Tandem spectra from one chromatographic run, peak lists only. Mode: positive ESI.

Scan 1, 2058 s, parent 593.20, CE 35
(187.98,46%)
(204.98,100%)

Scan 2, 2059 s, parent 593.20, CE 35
(170.21,4%)
(187.95,46%)
(189.07,34%)
(204.97,100%)
(206.08,79%)
(328.12,4%)
(518.14,6%)
(522.30,4%)
(556.43,7%)
(579.19,4%)

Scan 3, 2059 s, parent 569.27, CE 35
(187.98,47%)
(189.01,8%)
(204.95,100%)
(206.05,13%)

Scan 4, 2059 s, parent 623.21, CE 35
(188.06,52%)
(205.05,100%)
(589.76,2%)

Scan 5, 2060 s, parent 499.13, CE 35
(149.96,21%)
(179.03,4%)
(191.99,5%)
(295.12,6%)
(308.05,5%)
(336.19,3%)
(353.19,5%)
(370.04,100%)
(424.08,18%)
(481.12,19%)

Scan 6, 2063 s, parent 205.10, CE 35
(187.99,100%)

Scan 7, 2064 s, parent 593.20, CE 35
(187.95,48%)
(189.03,29%)
(204.94,100%)
(206.08,66%)
(442.30,2%)
(514.85,2%)
(548.21,2%)
(557.09,3%)
(576.31,3%)
(584.65,4%)

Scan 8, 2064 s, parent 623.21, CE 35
(188.04,48%)
(205.00,100%)
(383.12,3%)
(418.83,3%)

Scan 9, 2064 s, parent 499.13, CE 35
(150.03,19%)
(178.93,4%)
(192.02,3%)
(295.01,5%)
(308.06,5%)
(336.05,4%)
(353.12,6%)
(370.13,100%)
(424.22,15%)
(481.03,17%)

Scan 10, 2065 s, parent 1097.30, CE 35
(581.38,13%)
(789.95,20%)
(841.04,38%)
(845.92,19%)
(979.28,18%)
(983.29,17%)
(984.06,15%)
(1025.81,21%)
(1043.52,14%)
(1063.75,100%)

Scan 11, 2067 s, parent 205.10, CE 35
(187.96,100%)

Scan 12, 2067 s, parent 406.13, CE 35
(132.94,5%)
(165.03,27%)
(188.89,29%)
(207.01,60%)
(231.00,15%)
(248.01,5%)
(249.05,64%)
(334.90,19%)
(353.07,100%)
(388.82,14%)

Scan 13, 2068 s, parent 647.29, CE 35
(247.05,2%)
(401.06,8%)
(471.97,4%)
(500.03,100%)
(516.15,3%)
(534.15,8%)
(629.10,10%)

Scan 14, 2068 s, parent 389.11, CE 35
(188.96,19%)
(244.76,20%)
(270.04,31%)
(327.56,21%)
(345.03,66%)
(352.94,82%)
(371.07,100%)
(377.56,49%)
(378.17,23%)
(380.81,19%)

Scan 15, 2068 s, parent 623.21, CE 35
(188.04,54%)
(205.03,100%)
(279.02,3%)
(383.12,2%)
(442.95,4%)
(461.06,2%)
(532.76,6%)
(544.95,2%)
(605.10,3%)

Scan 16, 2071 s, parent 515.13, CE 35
(147.96,4%)
(394.05,100%)

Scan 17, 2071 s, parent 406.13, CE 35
(164.94,26%)
(188.95,28%)
(207.08,64%)
(230.96,18%)
(249.04,64%)
(266.01,6%)
(317.07,5%)
(335.01,18%)
(352.97,100%)
(388.90,11%)

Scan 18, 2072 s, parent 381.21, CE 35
(113.95,7%)
(115.00,4%)
(156.97,4%)
(177.04,9%)
(219.04,21%)
(250.99,36%)
(321.19,19%)
(322.24,7%)
(339.22,7%)
(364.18,100%)

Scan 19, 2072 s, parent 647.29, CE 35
(247.17,3%)
(401.09,8%)
(472.05,5%)
(500.08,100%)
(534.22,9%)
(629.12,9%)

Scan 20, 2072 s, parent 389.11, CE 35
(248.98,19%)
(255.11,21%)
(317.12,18%)
(335.05,32%)
(345.20,100%)
(353.03,32%)
(368.15,18%)
(371.17,70%)
(376.52,42%)
(380.42,81%)

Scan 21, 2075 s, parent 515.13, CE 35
(148.04,4%)
(394.05,100%)

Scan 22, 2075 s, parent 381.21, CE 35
(113.93,7%)
(114.92,3%)
(157.06,4%)
(176.94,10%)
(219.08,19%)
(251.10,34%)
(321.20,18%)
(322.29,8%)
(339.16,5%)
(364.17,100%)

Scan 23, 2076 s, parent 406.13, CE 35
(164.90,28%)
(188.94,30%)
(207.06,65%)
(231.03,18%)
(248.06,7%)
(249.11,64%)
(276.00,7%)
(334.94,16%)
(352.93,100%)
(388.98,9%)

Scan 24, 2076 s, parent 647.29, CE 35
(401.02,8%)
(472.01,5%)
(500.04,100%)
(534.22,7%)
(629.19,10%)

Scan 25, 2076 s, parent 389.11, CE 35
(207.11,17%)
(244.95,18%)
(313.06,25%)
(345.17,100%)
(353.23,40%)
(370.80,42%)
(371.43,21%)
(377.62,18%)
(379.42,37%)
(383.11,27%)

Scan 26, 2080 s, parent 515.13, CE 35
(147.93,3%)
(394.07,100%)

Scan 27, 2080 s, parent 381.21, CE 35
(113.91,8%)
(114.97,4%)
(156.99,4%)
(176.97,11%)
(219.09,18%)
(251.01,35%)
(321.18,20%)
(322.23,7%)
(339.24,5%)
(364.16,100%)

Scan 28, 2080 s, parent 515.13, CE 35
(147.92,2%)
(394.10,22%)
(395.06,100%)

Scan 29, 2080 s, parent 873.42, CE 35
(510.16,19%)
(514.27,60%)
(609.26,94%)
(615.32,16%)
(627.33,89%)
(708.35,100%)
(726.25,94%)
(754.33,35%)
(759.36,20%)
(855.32,38%)

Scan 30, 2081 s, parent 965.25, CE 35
(344.14,32%)
(438.23,22%)
(466.44,21%)
(652.14,19%)
(723.31,25%)
(802.21,28%)
(913.90,95%)
(921.62,40%)
(944.78,100%)
(947.55,18%)

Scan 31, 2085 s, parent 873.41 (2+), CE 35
(510.19,23%)
(514.30,63%)
(609.32,87%)
(627.31,83%)
(708.30,100%)
(726.26,95%)
(754.39,36%)
(759.42,65%)
(855.46,41%)
(1063.39,19%)

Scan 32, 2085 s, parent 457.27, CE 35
(147.93,12%)
(183.03,12%)
(197.00,15%)
(211.04,47%)
(247.13,48%)
(282.14,5%)
(310.09,74%)
(326.24,4%)
(344.15,100%)
(439.29,15%)

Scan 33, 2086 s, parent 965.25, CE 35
(617.20,31%)
(625.71,29%)
(777.36,39%)
(784.87,44%)
(831.46,31%)
(916.43,81%)
(921.18,36%)
(934.98,65%)
(938.03,76%)
(945.75,100%)

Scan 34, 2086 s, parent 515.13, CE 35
(394.08,23%)
(395.14,100%)

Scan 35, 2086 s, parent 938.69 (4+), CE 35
(864.78,27%)
(889.98,36%)
(894.63,40%)
(910.75,19%)
(915.24,53%)
(919.85,10%)
(925.18,10%)
(1073.58,100%)
(1158.66,41%)
(1192.22,21%)

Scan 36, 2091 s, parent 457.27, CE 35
(147.98,13%)
(183.11,12%)
(196.96,12%)
(211.04,46%)
(241.22,4%)
(247.08,50%)
(282.13,6%)
(310.20,66%)
(344.22,100%)
(439.24,12%)

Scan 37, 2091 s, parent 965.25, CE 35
(352.36,52%)
(506.09,59%)
(579.01,49%)
(591.18,30%)
(740.40,61%)
(760.99,19%)
(832.58,23%)
(926.40,100%)
(947.35,54%)
(954.55,34%)

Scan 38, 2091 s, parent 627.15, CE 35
(303.08,22%)
(465.05,100%)

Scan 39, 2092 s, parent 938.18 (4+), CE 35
(864.74,32%)
(890.04,31%)
(894.62,47%)
(910.60,20%)
(915.29,64%)
(1025.89,21%)
(1030.46,15%)
(1073.60,100%)
(1158.58,57%)
(1192.01,20%)

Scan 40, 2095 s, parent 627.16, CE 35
(303.06,28%)
(465.00,100%)

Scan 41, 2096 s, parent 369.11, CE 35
(129.95,3%)
(206.95,100%)
(249.08,2%)
(351.02,2%)

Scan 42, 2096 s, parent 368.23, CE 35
(178.90,13%)
(205.06,31%)
(206.06,100%)
(221.88,13%)
(239.00,66%)
(327.05,15%)
(350.35,49%)
(351.15,45%)
(359.97,24%)
(361.91,32%)

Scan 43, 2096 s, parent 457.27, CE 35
(147.98,13%)
(168.98,4%)
(182.96,12%)
(196.92,12%)
(211.05,42%)
(247.18,45%)
(282.09,5%)
(310.14,62%)
(344.14,100%)
(439.22,9%)

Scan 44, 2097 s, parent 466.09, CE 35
(217.99,10%)
(303.03,35%)
(304.09,100%)
(313.27,5%)
(360.93,12%)
(368.59,5%)
(389.04,11%)
(390.02,6%)
(410.83,6%)
(448.20,9%)

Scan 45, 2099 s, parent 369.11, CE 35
(129.91,3%)
(173.91,2%)
(206.96,100%)
(248.98,3%)

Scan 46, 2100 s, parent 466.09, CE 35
(303.20,50%)
(304.14,100%)
(345.01,5%)
(361.09,7%)
(368.93,15%)
(390.19,10%)
(416.15,7%)
(422.27,21%)
(438.09,8%)
(448.27,12%)

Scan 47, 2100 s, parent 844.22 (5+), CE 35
(794.87,3%)
(798.62,100%)
(799.96,3%)
(821.09,3%)
(916.65,2%)
(948.90,5%)
(973.59,2%)
(997.89,78%)
(998.76,2%)

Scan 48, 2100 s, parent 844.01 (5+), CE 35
(794.80,5%)
(798.49,100%)
(799.53,4%)
(804.64,2%)
(821.23,3%)
(916.63,3%)
(948.87,5%)
(973.61,3%)
(997.87,76%)

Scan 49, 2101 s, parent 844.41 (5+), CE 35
(794.97,5%)
(798.65,100%)
(804.80,3%)
(821.28,2%)
(916.54,3%)
(948.80,5%)
(973.67,4%)
(997.26,2%)
(997.99,72%)

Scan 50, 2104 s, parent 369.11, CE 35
(129.93,3%)
(174.06,2%)
(206.97,100%)
(249.07,2%)

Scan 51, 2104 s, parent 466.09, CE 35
(302.97,27%)
(304.05,26%)
(335.35,27%)
(345.03,24%)
(351.22,100%)
(389.19,29%)
(390.32,26%)
(422.24,30%)
(448.00,67%)
(448.91,39%)

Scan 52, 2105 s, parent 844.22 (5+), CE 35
(795.27,3%)
(798.59,100%)
(799.67,3%)
(821.38,2%)
(916.81,3%)
(948.51,2%)
(949.13,3%)
(973.66,5%)
(997.88,73%)
(1072.49,3%)

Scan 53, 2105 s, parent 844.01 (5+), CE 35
(794.91,7%)
(798.55,100%)
(799.46,3%)
(916.78,2%)
(948.84,5%)
(973.70,4%)
(997.86,71%)
(1072.54,3%)

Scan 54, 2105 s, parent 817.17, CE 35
(285.11,36%)
(357.35,49%)
(468.08,32%)
(612.21,36%)
(620.39,53%)
(684.50,24%)
(687.26,45%)
(771.65,100%)
(780.33,33%)
(799.39,26%)

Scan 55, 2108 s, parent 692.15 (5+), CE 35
(646.70,100%)
(647.70,4%)
(759.06,3%)
(783.87,3%)
(808.12,43%)

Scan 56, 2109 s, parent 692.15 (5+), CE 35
(646.77,100%)
(726.92,2%)
(759.16,5%)
(783.95,5%)
(808.21,44%)

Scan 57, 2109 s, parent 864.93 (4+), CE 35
(808.24,100%)
(809.26,3%)
(836.51,2%)
(925.77,5%)
(968.74,3%)
(1011.82,10%)
(1044.67,5%)
(1077.22,23%)

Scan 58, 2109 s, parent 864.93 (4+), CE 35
(803.89,3%)
(808.32,100%)
(836.57,2%)
(925.64,3%)
(926.26,3%)
(968.93,4%)
(1011.84,8%)
(1045.01,4%)
(1077.16,16%)
(1077.93,5%)

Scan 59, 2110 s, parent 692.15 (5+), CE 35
(646.88,100%)
(759.27,4%)
(783.95,4%)
(808.30,45%)

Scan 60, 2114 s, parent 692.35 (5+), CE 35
(646.72,100%)
(647.49,3%)
(759.11,4%)
(784.01,5%)
(808.15,48%)

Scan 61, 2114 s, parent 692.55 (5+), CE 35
(646.78,100%)
(759.14,6%)
(783.93,5%)
(808.20,47%)

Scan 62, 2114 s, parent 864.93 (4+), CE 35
(808.30,100%)
(925.82,6%)
(968.89,4%)
(1011.95,9%)
(1044.88,5%)
(1077.36,24%)

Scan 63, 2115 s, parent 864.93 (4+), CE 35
(803.80,2%)
(808.25,100%)
(819.68,3%)
(836.36,2%)
(925.75,7%)
(968.61,3%)
(1011.77,9%)
(1044.88,5%)
(1077.19,24%)

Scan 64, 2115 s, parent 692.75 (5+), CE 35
(646.80,100%)
(647.87,3%)
(758.86,3%)
(759.58,2%)
(784.03,5%)
(808.29,41%)

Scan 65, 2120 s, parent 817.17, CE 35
(358.34,76%)
(402.71,35%)
(586.91,70%)
(624.34,34%)
(666.93,69%)
(700.28,43%)
(745.57,35%)
(754.31,96%)
(762.93,100%)
(799.04,67%)

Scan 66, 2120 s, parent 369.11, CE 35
(130.96,3%)
(175.03,3%)
(206.98,53%)
(207.96,100%)
(249.15,5%)
(250.09,8%)
(316.14,2%)
(352.19,4%)
(353.19,3%)
(360.68,2%)

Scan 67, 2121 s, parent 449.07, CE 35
(207.04,15%)
(274.11,3%)
(287.06,100%)
(302.07,14%)
(316.21,2%)
(333.36,2%)
(369.06,20%)
(413.01,3%)
(431.33,5%)
(432.25,2%)

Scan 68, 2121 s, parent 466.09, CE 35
(194.65,17%)
(301.95,28%)
(333.60,20%)
(369.88,70%)
(390.87,14%)
(392.04,44%)
(421.12,17%)
(448.38,28%)
(449.11,100%)
(452.75,43%)

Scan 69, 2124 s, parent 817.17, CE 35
(358.12,82%)
(431.37,51%)
(495.05,79%)
(593.10,48%)
(605.30,38%)
(713.72,95%)
(722.89,56%)
(753.40,100%)
(798.28,40%)
(799.57,57%)

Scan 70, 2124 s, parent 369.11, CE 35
(129.94,4%)
(130.92,2%)
(175.02,3%)
(207.02,57%)
(207.97,100%)
(249.14,2%)
(250.04,6%)
(333.94,4%)
(352.18,5%)
(353.09,5%)

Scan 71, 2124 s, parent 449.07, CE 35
(207.05,42%)
(287.10,100%)
(301.83,9%)
(317.27,4%)
(333.03,5%)
(367.21,6%)
(369.03,45%)
(428.39,6%)
(431.14,11%)
(432.26,9%)

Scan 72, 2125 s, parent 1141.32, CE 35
(442.24,62%)
(692.51,40%)
(909.32,52%)
(916.96,39%)
(992.37,88%)
(1018.62,75%)
(1024.59,88%)
(1029.96,100%)
(1122.54,27%)
(1123.52,44%)

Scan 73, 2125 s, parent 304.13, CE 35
(147.96,2%)
(156.99,12%)
(174.97,6%)
(175.95,4%)
(259.08,4%)
(269.14,3%)
(287.07,100%)

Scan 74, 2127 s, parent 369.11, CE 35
(129.91,3%)
(206.96,100%)

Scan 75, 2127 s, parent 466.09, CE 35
(303.29,66%)
(304.13,79%)
(315.17,22%)
(369.02,78%)
(390.15,36%)
(416.95,43%)
(422.54,28%)
(448.16,100%)
(454.19,23%)
(458.05,27%)

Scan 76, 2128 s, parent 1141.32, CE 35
(411.03,5%)
(509.36,8%)
(572.08,28%)
(622.17,9%)
(693.00,5%)
(916.44,36%)
(1022.17,5%)
(1040.53,100%)
(1122.91,41%)

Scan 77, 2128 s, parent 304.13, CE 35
(147.97,2%)
(156.89,13%)
(175.03,6%)
(175.97,4%)
(259.05,4%)
(269.20,2%)
(287.09,100%)

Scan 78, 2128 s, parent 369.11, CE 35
(130.95,2%)
(206.95,58%)
(208.04,100%)
(249.08,5%)
(250.04,7%)
(315.95,4%)
(333.95,3%)
(352.13,7%)

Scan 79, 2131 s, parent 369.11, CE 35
(129.97,4%)
(173.95,2%)
(206.96,100%)

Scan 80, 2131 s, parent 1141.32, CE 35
(607.64,23%)
(630.27,27%)
(640.03,17%)
(658.27,25%)
(740.11,16%)
(808.24,27%)
(826.48,42%)
(1021.93,37%)
(1022.54,100%)
(1038.75,36%)

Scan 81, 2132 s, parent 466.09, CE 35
(207.05,10%)
(252.21,13%)
(272.65,11%)
(302.97,50%)
(304.23,100%)
(368.92,68%)
(390.29,15%)
(447.86,13%)
(448.99,29%)
(457.35,11%)

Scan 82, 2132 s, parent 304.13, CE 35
(147.93,2%)
(156.89,13%)
(175.08,6%)
(175.96,4%)
(259.13,5%)
(269.19,3%)
(287.08,100%)

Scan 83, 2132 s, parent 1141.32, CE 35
(484.31,97%)
(658.30,42%)
(790.11,45%)
(808.16,43%)
(809.43,26%)
(826.41,65%)
(917.83,52%)
(1004.43,100%)
(1022.56,62%)
(1023.69,52%)

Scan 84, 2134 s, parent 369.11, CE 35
(130.01,3%)
(206.98,100%)

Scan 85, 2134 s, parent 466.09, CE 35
(286.09,9%)
(303.09,26%)
(304.09,100%)
(417.68,12%)
(420.67,19%)
(421.32,18%)
(421.93,9%)
(443.89,17%)
(448.39,47%)
(454.33,52%)

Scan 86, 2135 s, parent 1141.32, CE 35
(484.26,47%)
(622.38,33%)
(640.26,29%)
(658.15,30%)
(808.35,34%)
(826.37,63%)
(864.68,16%)
(986.20,27%)
(1004.42,46%)
(1022.42,100%)

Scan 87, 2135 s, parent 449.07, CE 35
(206.90,20%)
(259.23,5%)
(287.06,100%)
(302.26,6%)
(333.99,4%)
(369.02,23%)
(383.85,6%)
(407.39,4%)
(424.34,8%)
(431.32,11%)

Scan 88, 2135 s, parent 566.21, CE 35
(207.00,29%)
(225.03,100%)
(324.92,13%)
(368.92,8%)
(385.59,4%)
(386.47,18%)
(512.65,3%)
(530.29,4%)
(531.01,3%)
(548.52,30%)

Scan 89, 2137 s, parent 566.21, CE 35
(174.82,5%)
(206.95,35%)
(225.03,100%)
(324.89,14%)
(369.15,8%)
(385.80,11%)
(386.56,19%)
(494.98,5%)
(547.85,9%)
(548.62,20%)

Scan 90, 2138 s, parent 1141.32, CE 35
(484.31,44%)
(640.17,36%)
(658.18,43%)
(790.30,23%)
(808.29,22%)
(826.37,40%)
(872.25,26%)
(986.45,22%)
(1004.43,28%)
(1022.44,100%)

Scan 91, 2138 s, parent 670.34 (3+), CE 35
(578.64,21%)
(581.95,60%)
(587.95,43%)
(611.60,100%)
(620.96,90%)
(719.06,63%)
(819.65,25%)
(872.13,34%)
(881.23,59%)
(930.66,45%)

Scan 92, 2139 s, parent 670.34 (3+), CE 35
(581.83,64%)
(587.83,46%)
(611.60,98%)
(620.84,100%)
(626.93,29%)
(718.94,50%)
(831.60,33%)
(872.17,71%)
(881.15,52%)
(931.14,23%)

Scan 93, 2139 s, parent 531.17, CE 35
(174.89,11%)
(207.04,85%)
(229.20,2%)
(351.14,23%)
(368.99,100%)
(487.02,2%)
(495.37,2%)
(513.34,3%)

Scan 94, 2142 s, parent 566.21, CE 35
(207.03,39%)
(224.97,100%)
(325.04,15%)
(368.85,9%)
(385.81,6%)
(386.64,22%)
(530.33,5%)
(531.07,8%)
(547.76,8%)
(548.66,26%)

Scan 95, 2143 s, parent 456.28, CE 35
(215.13,3%)
(242.05,5%)
(313.07,10%)
(341.14,100%)

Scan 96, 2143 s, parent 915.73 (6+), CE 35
(899.55,19%)
(904.25,18%)
(1047.33,27%)
(1050.64,42%)
(1062.78,23%)
(1066.43,50%)
(1068.13,18%)
(1069.80,81%)
(1073.30,100%)
(1074.02,25%)

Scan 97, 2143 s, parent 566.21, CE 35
(206.96,27%)
(208.12,29%)
(224.96,100%)
(226.04,57%)
(324.90,16%)
(369.16,11%)
(387.34,34%)
(531.68,21%)
(549.29,46%)
(557.63,15%)

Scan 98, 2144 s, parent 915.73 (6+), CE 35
(902.69,17%)
(1046.14,27%)
(1047.11,22%)
(1051.17,31%)
(1063.09,17%)
(1066.52,32%)
(1069.79,66%)
(1070.60,21%)
(1073.55,100%)
(1307.59,18%)

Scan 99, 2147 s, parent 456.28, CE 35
(215.16,2%)
(242.01,3%)
(313.16,9%)
(341.07,100%)

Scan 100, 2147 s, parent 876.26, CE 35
(351.09,12%)
(369.14,58%)
(489.94,20%)
(531.02,69%)
(634.06,12%)
(651.98,100%)
(727.07,3%)
(821.32,6%)
(853.69,3%)
(858.23,4%)

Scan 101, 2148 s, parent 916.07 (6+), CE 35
(1046.46,25%)
(1050.12,17%)
(1050.79,23%)
(1060.55,20%)
(1062.96,17%)
(1065.85,17%)
(1066.78,35%)
(1069.86,68%)
(1073.55,100%)
(1307.11,22%)

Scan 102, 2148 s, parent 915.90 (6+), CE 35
(902.57,18%)
(1046.49,36%)
(1050.72,37%)
(1064.01,20%)
(1066.06,30%)
(1069.89,75%)
(1073.41,100%)
(1075.93,16%)
(1303.02,16%)
(1307.23,17%)

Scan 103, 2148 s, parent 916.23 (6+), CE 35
(891.94,40%)
(1042.90,39%)
(1046.40,40%)
(1049.82,33%)
(1050.77,48%)
(1066.26,74%)
(1069.71,74%)
(1070.41,41%)
(1072.97,97%)
(1073.71,100%)

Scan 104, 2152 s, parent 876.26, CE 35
(351.04,6%)
(369.15,49%)
(489.98,19%)
(530.92,90%)
(634.27,12%)
(651.97,100%)
(820.67,2%)
(825.85,2%)
(857.25,3%)

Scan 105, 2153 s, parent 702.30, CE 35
(219.11,100%)
(237.02,16%)
(522.33,9%)
(577.35,10%)
(644.15,9%)
(665.23,11%)
(666.38,18%)
(683.00,12%)
(683.76,9%)
(693.27,10%)

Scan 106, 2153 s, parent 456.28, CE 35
(215.06,3%)
(241.95,3%)
(313.09,11%)
(341.10,100%)
(439.11,3%)

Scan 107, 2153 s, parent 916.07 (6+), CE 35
(1042.60,19%)
(1046.12,17%)
(1050.93,37%)
(1062.93,15%)
(1065.59,15%)
(1066.23,16%)
(1069.60,40%)
(1070.23,32%)
(1072.40,21%)
(1073.38,100%)

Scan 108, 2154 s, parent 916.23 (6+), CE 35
(1046.82,20%)
(1050.75,29%)
(1062.61,20%)
(1065.23,16%)
(1066.23,20%)
(1069.96,46%)
(1072.69,24%)
(1073.55,100%)
(1075.68,20%)
(1307.36,16%)

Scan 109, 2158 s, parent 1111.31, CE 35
(821.28,100%)
(1079.38,41%)

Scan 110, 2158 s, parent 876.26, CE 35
(350.96,7%)
(369.01,58%)
(489.71,10%)
(490.42,5%)
(530.97,100%)
(615.89,2%)
(634.11,6%)
(651.96,92%)
(736.98,4%)
(836.15,3%)

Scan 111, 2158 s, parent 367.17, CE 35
(143.85,5%)
(157.03,7%)
(161.94,8%)
(192.04,7%)
(202.96,100%)
(229.05,6%)
(246.07,6%)
(264.11,16%)
(321.20,17%)
(349.21,5%)

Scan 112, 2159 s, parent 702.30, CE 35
(219.13,100%)
(236.91,17%)
(380.72,9%)
(438.37,7%)
(488.18,8%)
(522.21,11%)
(658.35,10%)
(683.77,41%)
(684.71,26%)
(688.49,13%)

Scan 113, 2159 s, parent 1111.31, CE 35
(428.29,35%)
(899.28,100%)
(950.36,68%)

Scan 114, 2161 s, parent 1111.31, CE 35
(458.98,100%)
(991.48,55%)
(994.21,77%)
(1092.89,55%)

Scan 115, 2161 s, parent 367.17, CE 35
(156.99,6%)
(161.83,9%)
(192.11,8%)
(202.98,100%)
(246.02,6%)
(257.07,5%)
(264.15,13%)
(275.16,5%)
(321.10,17%)
(349.30,5%)

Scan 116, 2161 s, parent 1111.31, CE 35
(407.26,8%)
(837.29,27%)
(1093.84,100%)
(1094.57,8%)

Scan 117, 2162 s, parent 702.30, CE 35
(219.09,100%)
(236.20,14%)
(236.83,24%)
(522.39,19%)
(642.77,16%)
(656.82,22%)
(671.73,26%)
(677.07,20%)
(683.48,19%)
(684.34,13%)

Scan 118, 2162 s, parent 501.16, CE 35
(144.97,7%)
(176.98,100%)
(194.94,4%)
(321.01,21%)
(339.03,59%)
(483.17,3%)

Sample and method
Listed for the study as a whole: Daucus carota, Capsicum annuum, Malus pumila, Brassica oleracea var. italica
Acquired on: LTQ-FT (Thermo Fisher Scientific)
Sample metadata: isolate: KDRI2022_SE62_KP005; organism: Brassica rapa var. pekinensis; tissue: shoot
Data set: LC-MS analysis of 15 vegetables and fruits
